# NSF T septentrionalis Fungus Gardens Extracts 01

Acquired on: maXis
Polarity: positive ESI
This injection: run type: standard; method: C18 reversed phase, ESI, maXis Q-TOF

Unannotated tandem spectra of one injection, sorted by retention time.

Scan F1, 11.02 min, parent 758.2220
239.093 35
240.092 15
241.090 10
281.050 24
282.054 15
285.009 12
299.061 100
300.064 30
341.019 28
355.072 40
357.062 13
359.029 26
360.028 9
362.026 10
415.040 51
416.054 14
429.091 19
755.513 15

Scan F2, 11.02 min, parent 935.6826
354.154 13
575.505 19
597.502 13
599.511 12
621.490 13
650.470 13
658.426 12
690.558 13
707.583 13
768.445 57
769.457 43
770.484 14
875.696 13
877.717 100
878.414 12
878.730 52
881.776 15
933.734 14

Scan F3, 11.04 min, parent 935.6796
463.280 30
523.770 15
575.403 38
593.398 14
594.417 18
705.551 15
712.395 19
713.406 15
718.310 14
768.465 41
769.461 28
770.434 14
770.747 13
875.709 44
876.709 18
877.722 100
878.731 95
931.735 17

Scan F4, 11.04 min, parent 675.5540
205.154 12
207.813 9
221.225 8
235.134 6
277.164 11
310.274 10
397.379 7
430.133 6
451.301 7
551.338 6
561.416 15
575.511 27
576.503 7
577.484 10
594.506 10
672.507 8
673.617 6
675.553 100

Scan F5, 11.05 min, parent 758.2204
221.083 14
225.043 24
239.095 30
281.050 44
299.061 100
300.060 30
301.062 12
341.017 30
355.070 45
356.070 19
359.028 68
360.030 22
361.024 17
415.036 51
416.038 21
429.088 30
430.093 15
503.109 12

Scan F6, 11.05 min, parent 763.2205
225.045 29
239.095 37
240.094 26
281.051 30
283.053 26
299.062 100
300.063 49
301.057 35
341.017 27
355.066 40
357.068 28
359.026 47
360.027 20
361.029 31
415.037 20
416.038 28
417.041 31
430.088 19

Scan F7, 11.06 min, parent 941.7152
282.283 12
464.300 8
522.324 8
534.336 8
548.408 10
575.417 10
598.486 9
613.367 10
753.608 11
767.473 11
784.723 9
877.723 12
877.765 9
879.726 11
883.769 13
903.757 10
937.880 9
941.709 100

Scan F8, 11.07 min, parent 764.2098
239.095 49
281.054 58
282.053 42
299.063 100
300.060 72
301.058 92
302.059 41
341.018 48
342.020 35
356.073 53
359.029 62
360.025 56
361.029 65
362.024 53
416.034 41
417.038 70
418.035 32
431.083 44

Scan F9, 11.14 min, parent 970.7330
243.098 9
315.158 10
345.360 8
351.113 9
390.157 9
408.166 9
508.230 8
560.325 11
566.363 8
574.463 10
591.426 8
599.502 10
732.447 8
897.994 9
909.770 9
967.622 12
968.719 13
970.733 100

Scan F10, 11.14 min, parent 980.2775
193.122 27
221.084 23
225.049 18
226.046 20
240.094 18
299.059 100
301.063 20
343.013 19
355.072 22
356.079 29
358.066 17
359.031 25
416.036 46
419.995 20
429.098 59
430.093 47
431.074 19
503.103 20

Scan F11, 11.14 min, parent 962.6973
345.165 20
388.140 15
389.142 15
390.164 28
408.168 57
554.006 14
623.500 15
899.704 79
900.714 100
901.722 23
902.710 22
903.731 39
904.744 62
905.737 19
959.685 31
960.142 24
960.680 26
962.704 35

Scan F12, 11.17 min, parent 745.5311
195.001 69
196.014 13
201.163 16
325.314 30
336.196 14
339.088 15
365.221 25
447.303 17
476.213 16
487.331 31
499.053 14
505.337 18
552.498 23
554.533 14
593.388 15
605.553 17
690.536 21
745.537 100

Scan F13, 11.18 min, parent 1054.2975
221.085 32
225.044 28
239.097 49
281.052 16
295.105 31
296.102 18
299.062 32
355.068 100
356.079 17
357.068 27
373.080 19
415.039 30
417.037 24
429.084 54
430.086 30
431.076 17
503.112 23
849.058 19

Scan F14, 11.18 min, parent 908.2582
221.081 27
225.044 15
239.093 28
281.058 14
282.055 22
299.060 13
300.060 24
341.014 21
355.072 100
356.073 15
357.073 20
359.028 58
360.031 39
415.042 14
418.995 18
429.086 45
430.094 26
904.729 13

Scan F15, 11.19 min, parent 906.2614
221.086 44
225.040 26
239.097 83
295.108 33
300.064 24
341.021 46
355.070 86
356.070 29
357.069 31
359.027 66
360.028 49
361.029 32
415.036 31
429.089 100
430.089 53
431.097 30
503.107 28
904.667 25

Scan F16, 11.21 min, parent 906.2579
225.043 18
226.047 11
239.097 37
281.051 13
299.059 52
301.061 12
341.017 19
355.069 100
356.079 14
357.060 8
357.083 11
359.027 65
361.020 8
374.092 9
415.036 14
429.086 73
430.089 31
904.680 17

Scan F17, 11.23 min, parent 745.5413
195.002 29
233.174 12
235.139 12
287.052 11
355.239 9
400.993 13
413.205 12
447.301 10
479.349 14
521.730 12
553.409 12
573.481 11
592.494 11
628.952 10
710.461 12
741.517 11
743.701 14
745.540 100

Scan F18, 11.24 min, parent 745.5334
195.002 27
281.056 9
325.214 8
326.318 12
370.276 17
447.292 13
505.338 8
521.273 8
551.518 7
552.512 9
553.402 8
641.375 11
679.469 8
689.487 7
723.408 9
742.490 12
744.028 8
745.535 100

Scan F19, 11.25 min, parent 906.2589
221.084 20
225.044 20
239.095 58
281.051 12
285.007 14
299.062 55
341.018 19
355.070 100
356.071 20
357.068 20
359.029 64
360.029 15
415.035 13
416.038 12
418.993 10
429.088 65
430.089 29
431.088 14

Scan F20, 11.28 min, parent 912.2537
225.040 47
239.093 62
240.093 33
241.089 32
299.062 54
300.062 45
355.069 91
356.067 51
357.069 52
359.027 100
359.063 33
360.030 38
361.024 33
429.083 39
430.091 47
431.086 94
432.088 35
855.736 31

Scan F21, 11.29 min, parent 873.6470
196.871 11
216.164 10
263.114 11
291.230 11
293.077 9
311.075 19
575.495 16
576.510 11
599.495 7
621.482 10
738.002 8
755.538 9
762.502 8
823.523 10
869.859 9
869.925 9
871.829 12
873.653 100

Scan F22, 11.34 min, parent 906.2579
221.084 15
225.043 22
239.093 39
240.096 12
281.051 13
295.100 11
299.061 45
300.063 15
341.018 21
355.069 100
356.070 38
357.066 21
359.027 63
360.028 17
415.036 20
429.088 71
430.091 38
431.088 17

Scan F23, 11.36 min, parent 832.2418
221.089 19
223.070 15
225.041 32
239.095 47
281.054 23
299.060 60
300.062 25
301.064 15
355.071 100
356.068 79
357.068 39
359.026 32
373.085 23
400.977 15
415.040 29
416.032 23
417.029 15
707.501 13

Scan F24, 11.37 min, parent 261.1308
174.858 15
185.103 23
216.155 12
242.906 5
257.883 12
259.163 16
259.247 13
261.130 100

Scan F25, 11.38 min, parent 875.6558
177.096 4
217.111 5
222.089 6
249.074 4
267.085 6
324.296 3
480.225 3
527.205 3
601.506 3
657.496 4
692.373 3
763.548 4
787.443 4
873.088 4
873.632 31
873.701 6
874.078 6
875.655 100

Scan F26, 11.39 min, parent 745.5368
195.003 22
197.122 12
267.115 6
277.168 9
325.303 7
413.304 8
447.290 6
551.369 10
613.319 6
652.040 6
686.442 6
687.468 8
697.024 5
700.567 6
720.500 9
724.998 5
725.420 5
745.540 100

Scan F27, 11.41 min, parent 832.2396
221.086 14
225.044 17
239.094 23
281.049 13
285.010 10
299.063 43
300.063 14
301.055 5
341.017 8
355.070 100
356.072 17
357.070 13
359.025 19
360.029 9
415.034 20
416.035 8
429.088 14
430.090 5

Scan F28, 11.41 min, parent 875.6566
217.102 3
223.102 3
249.075 4
295.081 4
429.295 4
611.355 3
634.386 3
676.960 3
734.537 4
763.521 9
764.521 6
782.557 4
822.976 4
860.690 5
872.664 3
873.582 5
873.649 16
875.656 100

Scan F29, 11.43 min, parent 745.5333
178.168 8
194.999 22
234.184 18
283.267 12
325.314 16
326.310 14
448.302 15
449.299 14
525.355 11
551.513 19
552.509 15
559.641 14
583.915 10
642.364 10
649.454 8
709.334 12
743.671 11
745.539 100

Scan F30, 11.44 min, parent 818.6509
297.274 15
308.158 11
373.078 10
475.005 11
486.347 8
550.399 10
576.391 9
660.532 9
662.536 8
664.556 8
686.441 7
706.530 19
758.195 10
795.548 7
815.019 8
815.573 9
816.638 10
818.652 100

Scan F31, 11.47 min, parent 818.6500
216.123 4
297.272 4
392.275 6
393.282 4
447.289 6
550.410 11
553.427 5
576.420 4
660.530 5
662.549 13
663.544 7
706.529 20
708.538 6
733.987 5
743.562 6
758.516 5
815.037 4
818.650 100

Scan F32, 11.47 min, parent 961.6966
316.149 8
344.155 7
390.158 10
418.220 6
621.478 8
622.481 6
636.606 5
794.964 9
890.728 8
901.726 69
902.740 21
902.835 6
903.735 100
904.738 39
905.740 24
958.634 6
960.182 10
961.693 7

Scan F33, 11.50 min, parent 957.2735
296.130 11
533.377 10
554.000 20
611.496 8
621.483 15
681.037 8
768.562 8
888.738 16
889.729 8
895.720 17
899.695 14
900.769 14
901.725 100
902.736 65
903.739 72
904.751 11
905.713 8
953.809 12

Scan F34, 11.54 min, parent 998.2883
239.093 9
281.052 13
285.011 10
298.086 9
299.060 24
300.063 13
355.070 100
356.071 67
359.024 13
360.025 16
361.034 11
371.098 38
372.106 11
429.087 47
430.086 19
431.089 16
445.128 10
446.120 11

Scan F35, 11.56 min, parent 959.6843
355.067 4
543.336 5
601.524 5
621.481 8
655.913 3
677.450 4
794.662 4
856.587 5
891.758 4
893.744 9
899.701 10
901.647 4
901.724 100
902.727 95
903.736 69
904.739 21
905.742 5
957.652 4

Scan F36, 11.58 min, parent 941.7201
202.962 7
239.066 9
267.266 13
341.171 13
447.301 7
475.949 9
575.404 9
577.400 7
599.495 7
811.561 8
881.764 32
882.765 14
883.754 7
884.833 7
903.748 8
939.684 9
939.727 7
941.711 100

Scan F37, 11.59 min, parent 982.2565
281.053 14
283.052 15
285.013 16
286.009 15
299.064 16
341.019 18
355.069 100
356.069 28
359.030 48
361.027 18
371.115 23
372.107 16
373.093 21
429.088 27
430.092 17
431.105 18
901.721 21
923.760 16

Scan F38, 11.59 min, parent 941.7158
259.148 11
312.302 8
316.162 9
445.257 9
508.405 8
575.395 13
677.465 10
684.977 10
699.533 7
701.493 7
706.530 8
719.178 10
762.516 12
799.683 6
881.761 20
882.749 28
939.247 8
941.719 100

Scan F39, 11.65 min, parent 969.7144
217.105 13
317.372 11
408.179 23
417.038 14
621.476 12
774.997 8
819.587 13
855.752 10
882.750 15
901.727 100
901.908 8
902.741 71
903.740 46
904.756 13
928.473 11
967.618 7
967.748 11
969.719 22

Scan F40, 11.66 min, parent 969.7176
245.236 10
335.133 10
463.207 8
537.332 11
563.320 12
599.496 12
604.544 10
654.435 9
712.536 12
739.575 6
856.740 9
901.727 100
902.718 42
903.726 34
904.724 14
905.730 9
906.765 7
967.620 9

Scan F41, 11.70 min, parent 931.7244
267.095 11
273.080 14
296.080 18
313.100 16
545.373 9
589.518 6
599.496 7
737.570 6
769.879 8
815.979 12
846.600 8
870.720 7
927.669 16
928.162 9
928.728 7
929.689 24
929.738 17
931.718 100

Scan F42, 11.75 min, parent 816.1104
280.159 82
429.080 56
473.337 64
502.553 62
545.366 94
551.428 78
597.433 100
601.496 92
603.473 59
688.496 59
706.712 56
754.145 100
754.741 56
777.539 68
790.730 94
797.686 75
813.634 54
814.593 46

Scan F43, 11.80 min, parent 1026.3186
224.068 6
237.080 100
238.089 10
239.078 24
241.071 7
311.100 10
312.097 7
367.103 9
415.043 7
430.088 8
481.236 6
848.667 11
901.722 24
902.728 21
903.733 13
905.810 6
965.948 8
967.611 6

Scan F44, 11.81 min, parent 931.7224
226.065 6
239.088 7
267.086 6
288.000 8
296.080 6
297.282 6
314.096 15
371.146 8
376.111 6
564.365 7
599.506 6
600.519 6
675.433 5
875.714 13
881.612 6
929.747 15
929.902 8
931.721 100

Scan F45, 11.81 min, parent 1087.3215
237.081 100
285.011 22
299.061 45
341.022 17
343.033 23
355.069 81
356.102 19
358.069 30
359.028 90
361.023 25
362.029 19
371.097 42
374.103 18
416.017 23
429.087 65
430.086 16
445.109 16
901.742 28

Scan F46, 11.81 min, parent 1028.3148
237.079 100
238.076 8
239.075 18
311.103 4
312.105 8
313.095 5
355.064 4
361.121 3
385.119 6
386.117 3
425.188 4
552.344 3
622.475 5
901.727 11
902.734 10
1025.628 4
1025.734 3
1026.810 3

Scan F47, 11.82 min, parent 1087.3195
223.065 23
224.058 15
237.076 52
238.085 17
299.065 36
300.061 13
311.100 29
341.010 14
355.069 89
356.074 17
357.074 21
358.070 17
359.028 47
371.098 48
415.042 25
429.088 100
445.118 52
446.117 14

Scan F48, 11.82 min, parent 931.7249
237.080 20
267.088 12
295.089 11
304.134 12
313.099 27
341.150 11
371.145 11
400.233 12
407.288 14
646.500 14
817.597 10
819.570 10
865.577 11
875.727 13
915.696 11
929.701 10
929.765 10
931.718 100

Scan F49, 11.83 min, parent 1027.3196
224.066 6
225.050 6
225.067 8
237.080 100
238.082 20
239.079 14
245.107 6
299.060 5
312.098 8
600.499 5
608.159 5
901.713 22
902.719 10
902.740 11
904.749 5
985.622 5
1024.757 5
1025.660 5

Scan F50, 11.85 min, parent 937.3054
237.078 100
238.079 45
239.084 31
255.085 8
331.198 15
371.135 16
600.534 10
801.615 8
809.608 10
817.618 13
875.701 20
881.746 25
881.806 11
882.760 13
932.406 10
932.728 10
934.239 11
935.215 9

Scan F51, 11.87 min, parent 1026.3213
233.174 5
236.754 4
237.081 100
238.075 24
238.114 6
239.068 9
299.059 5
311.098 31
312.098 5
355.072 11
359.017 4
590.402 4
671.454 6
718.432 8
813.140 5
901.736 11
902.741 6
903.725 7

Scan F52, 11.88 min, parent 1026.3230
225.043 4
237.078 100
238.078 23
239.079 13
283.050 3
311.088 3
314.104 5
430.095 3
535.158 3
599.513 3
622.502 3
756.671 3
774.009 3
901.727 19
902.156 3
902.554 3
902.725 11
963.278 5

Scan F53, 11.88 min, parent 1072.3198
296.094 22
299.059 50
299.075 52
355.075 100
356.075 66
357.072 49
359.030 51
360.025 43
361.032 43
371.103 82
372.102 50
373.095 21
429.089 96
430.093 43
431.086 48
445.118 24
447.113 38
902.727 21

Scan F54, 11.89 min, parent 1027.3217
221.083 3
223.062 7
237.079 100
238.081 32
239.076 15
239.105 4
299.062 5
311.099 5
312.097 4
355.066 4
429.078 2
430.095 3
599.500 2
621.501 2
901.717 9
902.720 5
902.786 4
1025.668 2

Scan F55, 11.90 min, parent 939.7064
209.028 15
237.079 100
238.077 41
239.085 21
300.070 11
313.099 11
379.209 10
421.214 14
475.295 10
527.957 10
633.451 15
751.966 12
812.648 9
881.751 38
881.810 11
882.756 12
883.768 28
936.744 15

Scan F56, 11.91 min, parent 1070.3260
223.062 10
239.095 7
281.048 15
298.093 8
299.058 22
303.022 9
355.069 100
356.068 36
358.099 8
359.033 28
371.102 60
372.102 16
373.088 16
415.030 12
429.088 53
430.091 20
445.118 12
901.726 11

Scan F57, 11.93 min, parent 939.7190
237.079 100
238.090 34
256.089 11
300.061 12
311.097 25
375.174 12
387.096 15
429.216 12
564.368 8
574.370 9
575.418 9
607.166 9
876.701 13
877.718 9
878.750 12
881.752 51
882.754 30
883.763 20

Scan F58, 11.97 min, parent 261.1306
201.189 14
222.158 11
261.127 100

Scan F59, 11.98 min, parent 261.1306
179.119 7
184.102 8
201.109 8
259.113 5
261.130 100

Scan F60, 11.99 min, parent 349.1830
278.140 12
347.182 5
349.181 100

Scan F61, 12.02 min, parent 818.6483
278.137 2
306.141 2
372.251 2
418.258 4
420.080 2
446.254 2
530.386 3
548.407 2
550.407 3
551.429 2
576.388 3
594.392 7
660.526 2
663.554 2
706.524 22
707.530 7
708.540 2
818.648 100

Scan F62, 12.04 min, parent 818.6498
306.135 3
316.115 2
352.145 3
372.250 2
418.261 3
482.283 3
531.395 2
550.412 4
576.390 2
594.403 10
660.528 3
661.524 3
662.530 6
689.504 2
706.523 23
707.521 9
708.521 3
818.648 100

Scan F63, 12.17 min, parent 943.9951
251.074 15
311.874 14
336.253 12
390.792 13
438.702 12
450.728 12
620.589 18
680.668 17
682.633 61
683.638 27
684.526 11
691.801 12
701.398 14
782.391 12
784.370 23
887.958 12
935.584 13
943.992 100

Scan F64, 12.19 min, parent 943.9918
213.163 9
216.918 11
331.873 9
523.443 9
549.306 9
565.051 7
575.502 7
595.662 10
611.563 7
641.967 7
682.638 16
683.642 13
688.668 8
701.468 8
716.788 7
756.640 8
869.746 11
943.999 100

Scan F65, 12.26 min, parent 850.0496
214.917 11
220.909 5
277.998 5
320.829 5
495.806 4
501.934 5
533.176 5
639.422 5
653.265 5
663.608 7
682.551 5
684.734 5
690.357 7
738.909 6
794.780 4
807.997 100
808.461 5
809.006 14

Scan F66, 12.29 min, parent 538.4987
248.900 84
258.935 57
323.779 61
361.850 85
366.259 56
371.748 66
387.216 80
395.983 61
401.720 56
402.691 61
412.847 90
423.680 58
433.849 63
461.247 60
464.794 100
480.486 69
502.745 67
510.510 55

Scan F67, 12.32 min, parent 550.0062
214.918 74
318.974 68
382.294 70
395.482 91
411.949 81
425.998 66
427.738 74
438.159 61
446.703 71
451.684 82
459.279 60
462.989 67
470.485 78
492.760 59
507.493 66
527.993 77
528.649 59
545.964 100

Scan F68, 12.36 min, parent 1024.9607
249.902 12
290.957 11
312.944 11
814.608 11
824.819 14
922.011 23
983.933 37
983.995 12
984.929 16
985.938 21
1001.940 100
1002.950 35
1003.939 37
1011.939 19
1011.987 18
1013.915 13
1021.932 11
1024.956 21

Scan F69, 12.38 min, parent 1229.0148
230.883 17
235.896 8
246.874 16
306.912 12
369.051 8
443.126 15
550.324 17
569.016 18
666.879 19
922.008 51
944.976 10
948.485 12
1005.915 12
1043.975 9
1124.162 12
1173.562 10
1189.308 21
1229.009 100

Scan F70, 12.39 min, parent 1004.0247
250.859 8
296.909 12
334.804 7
435.294 8
445.122 8
503.252 9
675.932 10
725.974 7
738.515 9
778.464 6
894.626 11
922.005 39
943.989 100
944.994 23
945.995 12
984.972 7
986.123 8
1001.926 12

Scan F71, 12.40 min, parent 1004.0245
252.177 5
274.892 7
292.748 5
407.756 7
479.391 5
674.163 6
763.573 4
783.788 4
824.805 5
836.151 4
922.007 17
922.952 6
943.991 100
945.003 12
946.065 6
970.541 5
1000.946 6
1001.928 5

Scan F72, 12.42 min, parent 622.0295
224.852 11
251.914 10
352.857 10
383.281 15
395.484 12
396.439 11
417.232 11
429.722 13
431.675 11
455.168 9
458.206 14
459.232 10
481.420 12
494.695 12
506.236 10
540.009 18
588.855 9
622.035 100

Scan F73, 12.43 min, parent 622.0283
253.146 12
292.877 13
353.027 10
401.318 19
421.696 12
455.997 11
456.394 11
463.733 12
468.264 14
469.663 12
477.989 15
486.779 17
521.051 11
532.191 11
540.018 13
558.012 11
561.668 15
622.029 100

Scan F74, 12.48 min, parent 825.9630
199.954 10
210.107 11
349.026 11
366.846 11
442.847 9
505.780 8
563.267 11
568.690 11
569.105 12
579.727 11
641.562 11
649.812 13
662.622 11
688.518 9
693.968 10
726.848 8
822.002 9
825.970 100
